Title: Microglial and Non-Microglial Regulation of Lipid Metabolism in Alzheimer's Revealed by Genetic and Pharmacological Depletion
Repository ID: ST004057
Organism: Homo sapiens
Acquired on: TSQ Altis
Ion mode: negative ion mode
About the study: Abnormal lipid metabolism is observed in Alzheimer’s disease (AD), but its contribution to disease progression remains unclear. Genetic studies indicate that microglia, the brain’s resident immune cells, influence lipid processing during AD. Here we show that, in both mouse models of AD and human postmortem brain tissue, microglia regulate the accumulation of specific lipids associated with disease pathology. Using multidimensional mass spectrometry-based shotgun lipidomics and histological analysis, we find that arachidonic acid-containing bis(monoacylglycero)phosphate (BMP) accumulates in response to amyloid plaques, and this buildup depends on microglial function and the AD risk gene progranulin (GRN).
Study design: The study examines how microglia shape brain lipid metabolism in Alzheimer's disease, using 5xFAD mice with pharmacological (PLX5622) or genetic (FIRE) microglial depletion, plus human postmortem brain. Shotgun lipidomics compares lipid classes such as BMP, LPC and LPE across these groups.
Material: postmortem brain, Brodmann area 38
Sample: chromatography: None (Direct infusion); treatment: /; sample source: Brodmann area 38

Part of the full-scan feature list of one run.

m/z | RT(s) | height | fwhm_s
940.8 | 24 | 3.6e4 | 10
735.8 | 24 | 3.1e4 | 6
950.2 | 24 | 2.1e4 | 6
668.4 | 25 | 5.0e4 | 6
826.2 | 25 | 4.6e4 | 4
626.7 | 25 | 3.8e4 | 10
717.7 | 25 | 3.7e4 | 4
762.0 | 25 | 3.0e4 | 8
705.5 | 25 | 2.9e4 | 7
638.6 | 25 | 2.9e4 | 8
956.4 | 25 | 2.5e4 | 7
925.0 | 25 | 1.6e4 | 6
904.7 | 26 | 2.0e5 | 3
872.7 | 26 | 1.2e5 | 6
851.5 | 26 | 1.2e5 | 2
877.7 | 26 | 1.2e5 | 5
910.6 | 26 | 1.2e5 | 4
882.6 | 26 | 1.1e5 | 5
866.7 | 26 | 1.1e5 | 3
867.8 | 26 | 9.7e4 | 5
932.7 | 26 | 9.0e4 | 4
854.5 | 26 | 8.1e4 | 4
895.6 | 26 | 7.2e4 | 6
903.7 | 26 | 6.8e4 | 4
826.8 | 26 | 6.4e4 | 6
865.3 | 26 | 6.3e4 | 5
909.7 | 26 | 5.1e4 | 4
871.6 | 26 | 4.8e4 | 6
931.7 | 26 | 4.4e4 | 3
600.2 | 26 | 4.0e4 | 10
879.5 | 26 | 3.8e4 | 4
923.6 | 26 | 3.8e4 | 6
748.2 | 26 | 3.8e4 | 16
958.5 | 26 | 3.5e4 | 5
927.8 | 26 | 3.2e4 | 4
657.4 | 26 | 3.2e4 | 13
925.6 | 26 | 2.7e4 | 6
989.6 | 26 | 2.2e4 | 13
944.3 | 26 | 2.0e4 | 5
929.7 | 26 | 1.8e4 | 7
824.5 | 26 | 7.4e4 | 7
802.1 | 26 | 4.4e4 | 7
808.1 | 26 | 3.5e4 | 6
941.8 | 26 | 3.3e4 | 4
613.1 | 26 | 3.2e4 | 14
899.1 | 26 | 2.8e4 | 14
926.4 | 26 | 2.5e4 | 10
946.5 | 26 | 2.2e4 | 10
975.2 | 26 | 2.0e4 | 9
974.1 | 26 | 1.7e4 | 9
689.0 | 27 | 5.8e4 | 14
645.6 | 27 | 5.0e4 | 12
628.7 | 27 | 5.0e4 | 3
635.8 | 27 | 4.8e4 | 6
859.1 | 27 | 4.6e4 | 10
649.7 | 27 | 4.5e4 | 23
643.7 | 27 | 4.5e4 | 16
706.8 | 27 | 4.4e4 | 9
638.1 | 27 | 4.4e4 | 16
936.1 | 27 | 3.6e4 | 13
966.6 | 27 | 3.4e4 | 11
632.8 | 27 | 3.3e4 | 14
620.2 | 27 | 3.2e4 | 16
784.0 | 27 | 2.9e4 | 4
955.8 | 27 | 2.9e4 | 8
968.7 | 27 | 2.8e4 | 6
660.6 | 27 | 2.8e4 | 10
662.7 | 27 | 2.8e4 | 7
793.9 | 27 | 2.7e4 | 10
951.4 | 27 | 1.9e4 | 13
872.3 | 28 | 4.6e4 | 3
893.7 | 28 | 4.3e4 | 14
798.5 | 28 | 4.2e4 | 7
879.8 | 28 | 3.8e4 | 4
715.4 | 28 | 3.7e4 | 6
740.3 | 28 | 3.7e4 | 16
655.9 | 28 | 3.5e4 | 11
763.2 | 28 | 3.5e4 | 3
829.8 | 28 | 3.3e4 | 6
939.7 | 28 | 2.9e4 | 8
654.4 | 28 | 2.8e4 | 11
970.5 | 28 | 2.6e4 | 12
959.6 | 28 | 2.5e4 | 14
675.4 | 29 | 4.8e4 | 10
920.6 | 29 | 4.8e4 | 7
664.2 | 29 | 4.0e4 | 6
633.9 | 29 | 3.8e4 | 10
799.4 | 29 | 3.7e4 | 7
937.1 | 29 | 3.6e4 | 4
719.1 | 29 | 3.5e4 | 9
993.4 | 29 | 2.9e4 | 4
979.6 | 29 | 2.6e4 | 13
943.2 | 29 | 2.3e4 | 12
970.9 | 29 | 2.2e4 | 16
945.3 | 29 | 2.2e4 | 8
702.5 | 30 | 5.6e4 | 12
641.7 | 30 | 4.4e4 | 15
608.7 | 30 | 4.3e4 | 13
973.4 | 30 | 3.8e4 | 6
652.1 | 30 | 3.7e4 | 14
979.2 | 30 | 3.6e4 | 8
605.6 | 30 | 3.6e4 | 17
755.8 | 30 | 3.3e4 | 8
960.3 | 30 | 3.1e4 | 6
603.2 | 30 | 2.9e4 | 5
674.5 | 30 | 2.7e4 | 12
952.1 | 30 | 2.4e4 | 11
742.8 | 30 | 6.5e4 | 9
609.7 | 30 | 4.1e4 | 14
621.5 | 30 | 3.8e4 | 8
704.6 | 30 | 3.7e4 | 12
651.7 | 30 | 3.6e4 | 12
628.2 | 30 | 3.6e4 | 10
906.0 | 30 | 3.4e4 | 4
653.0 | 30 | 3.3e4 | 10
900.4 | 30 | 3.0e4 | 13
985.9 | 30 | 2.8e4 | 6
971.9 | 30 | 2.7e4 | 20
995.3 | 30 | 2.5e4 | 10
930.3 | 30 | 2.4e4 | 11
949.5 | 30 | 2.4e4 | 6
880.9 | 30 | 1.9e4 | 7
619.8 | 31 | 5.0e4 | 6
671.5 | 31 | 5.0e4 | 7
618.8 | 31 | 5.0e4 | 12
610.8 | 31 | 4.7e4 | 10
670.1 | 31 | 4.7e4 | 14
691.6 | 31 | 4.7e4 | 6
635.4 | 31 | 4.6e4 | 14
656.7 | 31 | 4.5e4 | 11
668.3 | 31 | 4.0e4 | 6
713.7 | 31 | 3.9e4 | 9
698.1 | 31 | 3.8e4 | 9
856.0 | 31 | 3.7e4 | 12
667.7 | 31 | 3.7e4 | 15
741.9 | 31 | 3.6e4 | 14
626.9 | 31 | 3.1e4 | 4
662.4 | 31 | 3.0e4 | 3
925.6 | 31 | 2.6e4 | 5
870.1 | 31 | 2.5e4 | 5
931.4 | 31 | 2.3e4 | 9
868.1 | 31 | 2.2e4 | 14
645.3 | 32 | 5.7e4 | 13
718.3 | 32 | 4.6e4 | 6
634.7 | 32 | 4.6e4 | 33
654.9 | 32 | 4.5e4 | 10
670.6 | 32 | 4.4e4 | 13
991.6 | 32 | 4.3e4 | 4
625.5 | 32 | 4.2e4 | 18
877.3 | 32 | 4.1e4 | 12
690.9 | 32 | 4.0e4 | 8
639.9 | 32 | 3.9e4 | 9
734.2 | 32 | 3.4e4 | 6
969.0 | 32 | 2.9e4 | 10
901.3 | 32 | 2.8e4 | 11
956.2 | 32 | 2.7e4 | 2
855.2 | 32 | 2.5e4 | 8
694.7 | 33 | 7.0e4 | 6
659.5 | 33 | 6.1e4 | 25
736.7 | 33 | 5.1e4 | 11
773.4 | 33 | 4.7e4 | 13
648.7 | 33 | 4.6e4 | 19
937.7 | 33 | 4.5e4 | 6
987.9 | 33 | 4.2e4 | 4
801.4 | 33 | 4.1e4 | 10
619.4 | 33 | 4.0e4 | 7
653.8 | 33 | 3.8e4 | 8
983.5 | 33 | 3.4e4 | 8
991.0 | 33 | 2.2e4 | 15
898.1 | 33 | 2.1e4 | 6
680.9 | 34 | 5.1e4 | 21
666.6 | 34 | 4.8e4 | 16
661.6 | 34 | 4.6e4 | 7
642.3 | 34 | 4.3e4 | 18
669.7 | 34 | 4.2e4 | 15
879.0 | 34 | 4.1e4 | 8
960.8 | 34 | 3.8e4 | 9
972.6 | 34 | 3.8e4 | 19
650.3 | 34 | 3.4e4 | 14
927.2 | 34 | 2.7e4 | 10
980.2 | 34 | 2.6e4 | 14
940.2 | 34 | 2.4e4 | 6
648.2 | 34 | 6.1e4 | 10
696.5 | 34 | 5.3e4 | 28
644.6 | 34 | 4.8e4 | 17
934.3 | 34 | 4.5e4 | 7
616.8 | 34 | 4.5e4 | 11
753.8 | 34 | 4.4e4 | 16
923.4 | 34 | 3.7e4 | 14
964.5 | 34 | 3.4e4 | 10
987.2 | 34 | 3.2e4 | 13
969.4 | 34 | 3.0e4 | 6
988.7 | 34 | 2.6e4 | 15
658.3 | 35 | 7.8e4 | 6
692.8 | 35 | 5.5e4 | 10
637.7 | 35 | 5.2e4 | 9
622.4 | 35 | 5.0e4 | 6
816.2 | 35 | 4.2e4 | 8
630.8 | 35 | 4.2e4 | 10
660.7 | 35 | 4.0e4 | 9
